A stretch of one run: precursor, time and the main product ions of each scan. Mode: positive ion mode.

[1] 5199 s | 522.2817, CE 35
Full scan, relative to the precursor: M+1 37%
337.329|100%; 504.130|15%; 504.948|2%; 350.341|1%; 183.929|1%;
424.306|1%

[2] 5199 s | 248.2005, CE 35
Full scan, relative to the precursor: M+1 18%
121.989|100%; 104.960|48%

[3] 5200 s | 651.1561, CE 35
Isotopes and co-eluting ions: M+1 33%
271.057|100%; 519.123|59%; 564.998|6%; 492.314|5%; 433.172|5%;
633.411|4%; 475.107|4%; 403.020|3%; 501.188|2%; 632.227|2%;
491.313|1%; 493.228|1%

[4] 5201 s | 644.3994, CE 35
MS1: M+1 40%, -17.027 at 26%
447.318|100%; 591.368|37%; 307.140|16%; 465.403|15%; 429.395|14%;
626.426|10%; 355.347|7%; 608.836|5%; 215.205|4%; 425.170|3%;
233.081|3%; 609.522|3%; 264.831|3%; 213.042|3%

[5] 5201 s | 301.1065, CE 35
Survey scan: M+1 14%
232.991|100%

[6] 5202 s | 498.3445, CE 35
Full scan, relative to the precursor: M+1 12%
480.409|100%; 183.988|20%; 185.111|9%; 478.465|4%; 186.090|3%

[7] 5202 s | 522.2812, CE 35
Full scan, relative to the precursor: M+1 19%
337.380|100%; 504.375|14%; 503.597|4%; 464.384|2%; 424.432|2%;
438.302|1%; 462.344|1%; 407.758|1%; 460.331|1%

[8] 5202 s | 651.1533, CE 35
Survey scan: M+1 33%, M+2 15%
270.995|100%; 519.166|57%; 433.031|5%; 492.286|4%; 565.042|3%;
475.104|3%; 403.192|3%; 633.300|3%; 501.080|2%; 632.479|1%;
591.397|1%; 491.426|1%; 493.342|1%

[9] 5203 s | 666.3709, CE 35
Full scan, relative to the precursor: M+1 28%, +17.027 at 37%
264.964|100%; 237.119|92%; 220.982|60%; 308.964|36%; 249.192|32%;
207.140|23%; 281.144|20%; 558.888|18%; 648.512|10%; 252.832|9%;
516.556|9%; 368.931|8%; 540.384|8%; 263.117|8%

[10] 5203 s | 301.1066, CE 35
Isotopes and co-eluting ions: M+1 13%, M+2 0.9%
232.994|100%

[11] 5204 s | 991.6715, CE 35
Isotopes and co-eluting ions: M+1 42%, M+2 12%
496.388|100%; 478.410|33%; 599.365|8%; 510.429|7%; 932.470|2%;
945.353|1%; 973.281|1%; 697.635|1%

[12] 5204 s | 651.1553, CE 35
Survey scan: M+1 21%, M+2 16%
271.063|100%; 519.058|58%; 492.442|6%; 564.983|5%; 433.099|4%;
475.078|3%; 633.381|3%; 632.523|2%; 491.458|2%; 501.154|2%;
403.080|1%; 399.215|1%

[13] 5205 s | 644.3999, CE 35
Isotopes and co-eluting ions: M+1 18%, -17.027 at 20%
447.322|100%; 591.228|52%; 429.349|14%; 465.233|13%; 215.199|12%;
626.335|11%; 609.320|11%; 307.072|11%; 493.209|5%; 397.784|4%;
213.185|3%; 503.664|3%; 470.501|3%; 389.272|3%

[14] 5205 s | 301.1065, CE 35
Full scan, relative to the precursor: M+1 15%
233.052|100%

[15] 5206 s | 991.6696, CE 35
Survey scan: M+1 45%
496.355|100%; 478.425|33%; 599.290|8%; 510.409|5%; 932.537|3%;
973.222|2%; 697.557|1%

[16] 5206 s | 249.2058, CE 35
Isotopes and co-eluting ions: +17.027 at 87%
123.032|100%; 121.911|96%; 104.943|62%; 105.929|47%; 173.005|23%;
231.035|19%; 114.947|10%; 221.177|8%; 116.994|6%; 189.008|3%;
234.145|3%; 207.153|2%; 94.929|2%; 233.049|2%

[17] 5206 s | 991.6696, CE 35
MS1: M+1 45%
497.408|100%; 496.354|99%; 478.410|65%; 479.485|45%; 600.317|10%;
510.608|9%; 599.282|7%; 698.472|6%; 933.733|5%; 974.421|4%;
548.633|3%; 420.167|3%; 697.280|2%; 511.508|2%

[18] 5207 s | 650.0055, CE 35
491.342|100%; 631.327|19%; 492.480|12%; 632.632|12%; 271.037|11%;
399.199|10%; 474.961|6%; 272.238|5%; 589.529|4%; 476.097|4%;
409.378|4%; 252.986|4%; 440.268|4%; 561.256|3%

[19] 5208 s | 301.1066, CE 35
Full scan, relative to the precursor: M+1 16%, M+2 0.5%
234.064|100%; 233.014|40%; 287.208|2%

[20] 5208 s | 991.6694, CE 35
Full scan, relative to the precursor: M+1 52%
496.396|100%; 478.416|38%; 599.316|9%; 510.461|6%; 932.436|2%;
697.412|1%; 973.004|1%

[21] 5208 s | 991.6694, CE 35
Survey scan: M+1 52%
496.286|100%; 497.372|96%; 478.395|40%; 479.450|38%; 599.245|10%;
600.267|8%; 511.357|7%; 510.455|4%; 697.472|3%; 933.668|2%;
419.462|2%; 974.382|2%

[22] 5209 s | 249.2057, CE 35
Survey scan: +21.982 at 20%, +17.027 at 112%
122.999|100%; 121.966|96%; 104.909|55%; 173.017|51%; 106.048|35%;
114.869|15%; 231.107|12%; 233.142|7%; 116.916|4%; 221.035|4%;
100.930|3%; 231.830|3%; 207.100|3%; 213.209|3%

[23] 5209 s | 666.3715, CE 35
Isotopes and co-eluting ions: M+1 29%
237.104|100%; 264.977|99%; 220.942|82%; 280.856|36%; 248.940|31%;
308.985|30%; 323.003|29%; 558.795|24%; 207.154|20%; 648.781|20%;
366.656|15%; 647.828|14%; 532.130|12%; 556.962|12%

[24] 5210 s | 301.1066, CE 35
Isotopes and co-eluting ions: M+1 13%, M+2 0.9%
234.047|100%; 233.015|42%; 287.142|2%

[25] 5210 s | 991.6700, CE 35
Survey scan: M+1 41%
496.321|100%; 497.369|86%; 478.376|39%; 479.476|33%; 599.281|11%;
600.215|11%; 510.445|6%; 511.486|4%; 420.424|2%; 697.611|2%;
933.616|1%; 419.226|1%

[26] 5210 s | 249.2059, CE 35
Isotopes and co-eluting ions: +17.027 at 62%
122.004|100%; 123.036|95%; 105.018|54%; 173.101|48%; 106.075|42%;
231.155|25%; 114.852|15%; 174.882|10%; 221.173|8%; 233.034|8%;
189.119|7%; 207.127|5%; 116.912|4%; 234.265|4%

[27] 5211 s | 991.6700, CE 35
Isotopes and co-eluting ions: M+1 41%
498.312|100%; 496.475|88%; 497.367|79%; 479.574|70%; 480.470|50%;
478.438|31%; 934.735|18%; 599.281|11%; 511.538|10%; 600.304|9%;
601.384|5%; 541.246|5%; 933.618|4%; 735.257|4%

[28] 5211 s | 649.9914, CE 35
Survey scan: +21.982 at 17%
491.332|100%; 631.361|24%; 492.400|19%; 271.041|12%; 632.289|11%;
593.320|10%; 449.391|9%; 397.070|9%; 288.216|7%; 561.614|6%;
613.519|6%; 399.395|5%; 591.420|5%; 575.639|5%

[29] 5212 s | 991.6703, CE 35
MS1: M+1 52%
497.391|100%; 498.402|87%; 496.436|61%; 479.374|60%; 480.501|40%;
478.507|35%; 511.320|14%; 600.510|12%; 599.436|7%; 421.299|7%;
821.376|6%; 512.258|5%; 699.049|4%; 789.996|4%

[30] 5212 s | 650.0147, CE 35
491.423|100%; 593.299|29%; 631.408|24%; 399.190|23%; 589.538|23%;
561.399|18%; 271.103|15%; 391.392|13%; 632.421|12%; 492.435|12%;
189.231|11%; 604.377|10%; 216.781|10%; 575.486|9%

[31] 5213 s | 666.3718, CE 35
237.160|100%; 265.034|85%; 648.484|62%; 220.911|53%; 353.029|40%;
263.041|27%; 208.942|25%; 207.074|25%; 249.288|24%; 308.879|21%;
634.355|19%; 349.236|18%; 235.042|15%; 630.570|14%

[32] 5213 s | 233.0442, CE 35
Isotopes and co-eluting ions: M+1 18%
172.954|100%; 217.929|88%; 205.055|16%; 189.084|4%; 215.028|3%;
190.982|2%; 177.014|1%

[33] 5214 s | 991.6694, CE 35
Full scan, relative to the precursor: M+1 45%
497.369|100%; 498.427|61%; 496.374|61%; 480.514|21%; 479.462|20%;
478.350|20%; 601.272|11%; 336.323|6%; 600.341|5%; 873.580|5%;
510.352|5%; 512.297|4%; 511.376|4%; 975.684|4%

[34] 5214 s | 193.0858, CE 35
160.953|100%; 162.999|3%; 165.026|2%; 132.994|2%

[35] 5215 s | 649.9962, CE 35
491.315|100%; 631.330|74%; 399.232|54%; 492.399|32%; 271.136|29%;
575.305|18%; 591.141|17%; 501.067|12%; 540.532|12%; 605.386|9%;
387.192|9%; 228.988|9%; 593.448|9%; 438.242|8%

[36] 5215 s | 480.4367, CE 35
421.011|100%; 462.035|40%; 463.327|29%; 419.827|25%; 301.122|16%;
466.455|14%; 252.296|14%; 444.518|10%; 266.973|9%; 366.441|9%;
405.220|9%; 396.086|8%; 197.097|8%; 258.083|8%

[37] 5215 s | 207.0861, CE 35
175.987|100%; 151.033|48%; 189.083|26%; 192.087|19%; 174.988|18%;
177.048|18%; 132.965|17%; 179.078|12%; 145.115|11%; 128.973|10%;
88.974|9%; 146.939|9%; 149.008|3%; 111.055|3%

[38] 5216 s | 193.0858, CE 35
160.987|100%; 163.006|2%; 164.953|1%; 133.062|1%

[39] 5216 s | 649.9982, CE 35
491.323|100%; 631.498|64%; 271.041|48%; 592.770|26%; 632.671|20%;
536.859|18%; 492.358|18%; 440.664|15%; 291.250|15%; 517.132|14%;
589.556|14%; 477.418|14%; 399.270|12%; 475.228|12%

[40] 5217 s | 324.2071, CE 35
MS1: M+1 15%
268.174|100%; 212.054|2%; 306.284|1%

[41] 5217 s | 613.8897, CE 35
545.457|100%; 595.402|49%; 546.475|28%; 579.581|27%; 441.307|27%;
539.329|24%; 596.416|22%; 342.276|21%; 297.157|21%; 253.100|20%;
439.376|20%; 554.316|20%; 465.489|19%; 324.753|18%

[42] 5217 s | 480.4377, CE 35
421.346|100%; 420.090|32%; 462.345|24%; 422.485|19%; 419.216|18%;
423.375|16%; 463.116|12%; 264.333|12%; 407.001|12%; 316.166|12%;
470.852|12%; 393.090|11%; 163.036|11%; 441.449|10%

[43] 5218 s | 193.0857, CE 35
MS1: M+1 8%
160.982|100%; 163.067|1%; 133.085|1%; 165.071|1%

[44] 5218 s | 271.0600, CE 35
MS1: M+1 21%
203.031|100%; 152.973|6%; 253.191|5%; 228.987|5%; 225.156|3%;
252.138|2%; 118.927|2%; 243.145|1%; 211.028|1%

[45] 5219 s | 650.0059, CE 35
631.359|100%; 491.298|97%; 593.428|38%; 492.426|30%; 632.447|26%;
387.326|25%; 271.124|24%; 531.747|22%; 505.308|21%; 561.584|20%;
603.400|20%; 605.609|19%; 613.000|19%; 469.215|19%

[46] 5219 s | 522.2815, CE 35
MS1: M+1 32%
338.324|100%; 478.405|44%; 514.234|33%; 505.146|24%; 479.380|13%;
505.837|10%; 465.296|9%; 463.336|7%; 409.085|6%; 493.332|5%;
425.396|4%; 357.858|4%; 435.413|4%; 351.360|3%

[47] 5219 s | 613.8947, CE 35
545.389|100%; 595.432|90%; 559.569|38%; 293.302|37%; 583.645|36%;
577.126|34%; 446.433|33%; 596.552|32%; 511.266|30%; 327.039|29%;
553.584|28%; 347.123|27%; 384.870|25%; 532.334|24%

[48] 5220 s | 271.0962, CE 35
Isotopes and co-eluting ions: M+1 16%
202.997|100%; 152.984|3%; 253.163|2%; 229.073|1%

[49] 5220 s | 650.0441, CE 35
631.031|100%; 491.344|86%; 475.143|75%; 589.533|58%; 271.064|56%;
631.889|43%; 592.043|42%; 547.116|32%; 488.768|31%; 613.461|29%;
492.366|29%; 328.234|27%; 399.284|25%; 597.277|25%

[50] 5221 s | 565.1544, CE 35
271.119|100%; 433.014|44%; 403.127|3%; 547.366|2%; 546.266|2%

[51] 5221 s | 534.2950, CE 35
475.185|100%; 516.420|35%; 476.560|13%; 499.317|12%; 362.369|10%;
489.974|8%; 419.147|5%; 183.928|5%; 207.087|5%; 519.125|5%;
408.992|4%; 198.812|4%; 454.033|4%; 403.466|4%

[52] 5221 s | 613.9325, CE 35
545.366|100%; 595.267|96%; 595.896|47%; 554.517|39%; 546.402|39%;
483.456|37%; 375.896|34%; 555.452|33%; 452.309|31%; 567.861|29%;
531.730|27%; 598.807|27%; 381.264|26%; 351.183|26%

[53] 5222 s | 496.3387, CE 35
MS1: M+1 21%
478.319|100%; 184.005|34%

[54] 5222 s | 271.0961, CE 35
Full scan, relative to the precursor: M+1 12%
202.960|100%

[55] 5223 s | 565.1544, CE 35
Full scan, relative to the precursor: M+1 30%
271.032|100%; 433.045|41%; 403.071|4%; 547.307|3%; 505.418|3%;
546.497|2%; 375.395|1%; 477.500|1%

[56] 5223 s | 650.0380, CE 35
631.629|100%; 271.131|37%; 632.458|27%; 593.402|26%; 491.291|25%;
605.020|20%; 537.453|17%; 601.190|17%; 517.425|17%; 468.091|16%;
575.251|15%; 630.863|14%; 442.899|14%; 519.215|14%

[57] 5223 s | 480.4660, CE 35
421.398|100%; 462.408|30%; 420.517|30%; 419.379|12%; 439.540|11%;
470.779|10%; 463.319|9%; 406.365|5%; 284.300|5%; 428.320|5%;
422.350|5%; 424.226|5%; 435.840|5%; 247.237|4%

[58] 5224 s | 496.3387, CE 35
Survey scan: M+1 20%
478.410|100%; 183.972|33%

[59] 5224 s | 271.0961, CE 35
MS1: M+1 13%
202.992|100%

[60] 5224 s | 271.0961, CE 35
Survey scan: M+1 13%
203.986|100%; 202.998|50%; 254.304|4%; 253.284|2%; 244.229|2%;
255.216|1%; 230.100|1%

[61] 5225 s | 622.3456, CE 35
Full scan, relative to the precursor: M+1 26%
265.068|100%; 237.147|97%; 220.927|57%; 308.927|53%; 177.010|35%;
280.932|20%; 604.146|19%; 206.987|19%; 515.043|16%; 249.078|16%;
322.766|16%; 352.724|15%; 512.978|15%; 191.117|15%

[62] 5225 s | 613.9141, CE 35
595.306|100%; 596.080|77%; 525.398|50%; 598.812|36%; 365.118|34%;
291.102|33%; 453.428|32%; 384.225|31%; 321.392|29%; 483.580|27%;
252.814|27%; 485.431|27%; 560.232|27%; 383.290|25%

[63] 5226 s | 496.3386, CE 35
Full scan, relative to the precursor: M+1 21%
478.381|100%; 184.012|33%

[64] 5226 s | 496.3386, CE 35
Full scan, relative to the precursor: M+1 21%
479.315|100%; 184.021|30%; 185.087|8%

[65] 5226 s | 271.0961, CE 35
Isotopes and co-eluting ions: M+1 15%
203.990|100%; 202.965|44%; 254.175|2%; 255.136|1%

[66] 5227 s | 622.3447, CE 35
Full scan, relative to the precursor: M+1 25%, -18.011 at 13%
237.100|100%; 264.934|76%; 220.910|72%; 176.973|53%; 309.012|38%;
515.088|26%; 249.046|19%; 281.087|17%; 324.864|16%; 207.098|13%;
603.993|13%; 352.999|13%; 191.044|12%; 562.424|11%

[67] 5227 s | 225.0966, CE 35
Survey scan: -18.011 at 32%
207.003|100%; 183.944|34%; 190.246|22%; 196.951|20%; 189.127|20%;
183.090|17%; 209.027|14%; 169.024|12%; 190.926|11%; 179.047|10%;
164.989|8%; 208.170|8%; 147.055|8%; 104.967|7%

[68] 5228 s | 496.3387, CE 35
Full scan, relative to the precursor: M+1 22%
479.430|100%; 183.964|25%; 185.061|9%

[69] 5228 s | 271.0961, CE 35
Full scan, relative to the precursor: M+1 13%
204.017|100%; 203.000|48%

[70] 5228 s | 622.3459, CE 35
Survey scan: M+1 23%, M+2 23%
264.869|100%; 237.129|92%; 221.047|72%; 176.998|34%; 309.072|33%;
514.794|33%; 352.741|27%; 207.081|26%; 280.891|19%; 234.993|17%;
252.972|12%; 249.134|12%; 325.170|11%; 322.996|11%

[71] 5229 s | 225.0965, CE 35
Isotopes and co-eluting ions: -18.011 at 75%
207.018|100%; 183.967|69%; 182.929|25%; 191.009|23%; 178.958|22%;
203.827|13%; 189.077|12%; 165.026|11%; 105.069|10%; 146.976|9%;
208.051|9%; 209.106|9%; 122.980|7%; 118.899|7%

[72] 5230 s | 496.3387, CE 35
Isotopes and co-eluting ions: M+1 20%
479.326|100%; 183.981|26%; 185.096|6%

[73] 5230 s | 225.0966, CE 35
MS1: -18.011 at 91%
207.030|100%; 183.995|50%; 182.955|24%; 197.125|23%; 178.995|21%;
165.055|20%; 189.052|16%; 208.096|15%; 169.059|14%; 104.961|13%;
208.949|12%; 210.266|12%; 190.948|12%; 154.909|10%

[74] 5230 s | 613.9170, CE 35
595.476|100%; 553.463|80%; 596.371|53%; 262.908|40%; 483.025|39%;
559.768|30%; 427.337|29%; 311.127|28%; 479.130|27%; 267.143|25%;
365.025|25%; 325.138|24%; 569.261|24%; 409.354|24%

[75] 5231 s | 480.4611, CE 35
421.284|100%; 462.121|54%; 462.854|49%; 395.265|31%; 419.387|29%;
422.470|24%; 446.256|23%; 463.694|23%; 449.064|21%; 407.400|19%;
379.392|19%; 250.071|16%; 420.382|16%; 345.363|16%

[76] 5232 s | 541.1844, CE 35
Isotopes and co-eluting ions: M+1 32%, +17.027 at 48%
522.285|100%; 453.182|99%; 313.377|82%; 523.677|78%; 409.349|73%;
395.229|72%; 523.050|65%; 437.274|61%; 469.252|58%; 481.344|55%;
455.408|50%; 309.213|49%; 439.085|48%; 391.225|46%

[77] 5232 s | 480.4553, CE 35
462.787|100%; 463.489|75%; 420.220|42%; 423.197|33%; 439.315|31%;
445.541|27%; 422.268|27%; 421.213|27%; 392.274|23%; 438.209|22%;
395.399|22%; 280.184|20%; 322.243|16%; 317.286|16%

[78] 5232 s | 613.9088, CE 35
595.350|100%; 526.405|47%; 551.555|33%; 235.106|33%; 545.532|29%;
409.216|29%; 483.193|27%; 395.260|24%; 596.512|23%; 307.379|22%;
553.354|22%; 408.410|22%; 353.352|21%; 567.398|21%

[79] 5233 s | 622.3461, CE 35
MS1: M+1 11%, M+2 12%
238.145|100%; 265.259|99%; 220.942|97%; 265.923|74%; 237.160|67%;
515.859|47%; 222.070|42%; 176.965|41%; 605.228|39%; 308.748|38%;
309.917|33%; 249.138|31%; 250.063|30%; 206.994|29%

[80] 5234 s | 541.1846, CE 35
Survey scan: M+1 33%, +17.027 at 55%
480.921|100%; 523.341|96%; 522.452|69%; 279.216|62%; 504.808|54%;
223.283|53%; 373.311|52%; 405.981|52%; 467.061|51%; 380.960|49%;
250.855|46%; 506.680|41%; 509.210|41%; 409.754|40%

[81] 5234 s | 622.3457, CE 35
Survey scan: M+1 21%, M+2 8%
237.974|100%; 264.998|68%; 220.968|66%; 237.015|63%; 515.510|46%;
221.973|45%; 563.337|37%; 309.080|32%; 266.088|31%; 178.005|31%;
177.108|29%; 605.550|25%; 513.716|24%; 310.061|22%

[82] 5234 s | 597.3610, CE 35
462.052|100%; 327.377|49%; 529.386|29%; 467.403|25%; 537.402|24%;
561.422|24%; 309.274|24%; 551.160|22%; 351.397|19%; 579.191|18%;
539.351|17%; 523.215|16%; 321.235|14%; 365.417|14%

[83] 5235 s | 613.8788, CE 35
595.408|100%; 545.292|78%; 555.304|75%; 553.360|74%; 441.366|69%;
478.331|66%; 546.080|55%; 481.265|28%; 581.364|28%; 518.656|26%;
287.327|24%; 278.903|22%; 556.323|22%; 539.320|22%

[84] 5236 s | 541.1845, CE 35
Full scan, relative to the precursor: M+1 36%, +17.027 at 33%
523.327|100%; 522.327|96%; 481.334|56%; 505.444|39%; 409.201|30%;
295.217|30%; 346.218|27%; 531.802|27%; 452.866|25%; 438.124|22%;
313.381|20%; 463.164|20%; 352.988|19%; 253.208|19%

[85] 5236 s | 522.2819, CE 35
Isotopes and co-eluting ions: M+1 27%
337.317|100%; 504.343|19%; 184.052|9%; 503.603|2%; 424.355|1%;
487.336|1%

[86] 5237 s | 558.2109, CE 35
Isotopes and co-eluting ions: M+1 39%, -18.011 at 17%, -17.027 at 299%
539.367|100%; 423.177|87%; 540.483|66%; 499.314|52%; 424.334|45%;
521.377|43%; 541.305|42%; 447.736|35%; 524.257|34%; 427.357|29%;
522.474|27%; 469.281|26%; 515.674|24%; 497.341|24%

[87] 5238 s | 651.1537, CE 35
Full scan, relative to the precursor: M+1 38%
271.077|100%; 519.082|60%; 565.155|7%; 475.186|5%; 433.053|4%;
403.192|2%; 632.576|2%; 633.347|1%

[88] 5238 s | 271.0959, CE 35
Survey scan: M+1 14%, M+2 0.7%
204.987|100%; 204.039|50%; 202.984|8%; 255.114|1%

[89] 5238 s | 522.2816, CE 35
337.270|100%; 504.312|26%; 184.055|18%; 350.260|2%; 385.748|1%;
424.343|1%; 478.232|1%

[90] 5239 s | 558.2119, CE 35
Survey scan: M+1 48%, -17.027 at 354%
540.086|100%; 541.074|89%; 423.084|61%; 497.501|39%; 521.594|28%;
327.327|28%; 499.166|28%; 281.074|26%; 505.264|25%; 373.274|25%;
483.372|25%; 255.069|23%; 405.071|22%; 197.248|22%

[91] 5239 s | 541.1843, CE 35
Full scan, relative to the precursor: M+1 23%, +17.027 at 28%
524.207|100%; 523.066|54%; 525.157|44%; 251.209|43%; 505.924|40%;
272.058|31%; 467.437|25%; 311.981|24%; 391.387|23%; 511.356|21%;
411.303|20%; 203.035|19%; 341.315|19%; 307.312|16%

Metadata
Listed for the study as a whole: Petroselinum crispum, blank sample
Acquired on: LTQ-FT (Thermo Fisher Scientific)
Sample: treatment: greenhouse grown; organism: Petroselinum crispum; tissue: shoot; cultivar: Paramount
Study: LC-MS analysis of parsley
Repository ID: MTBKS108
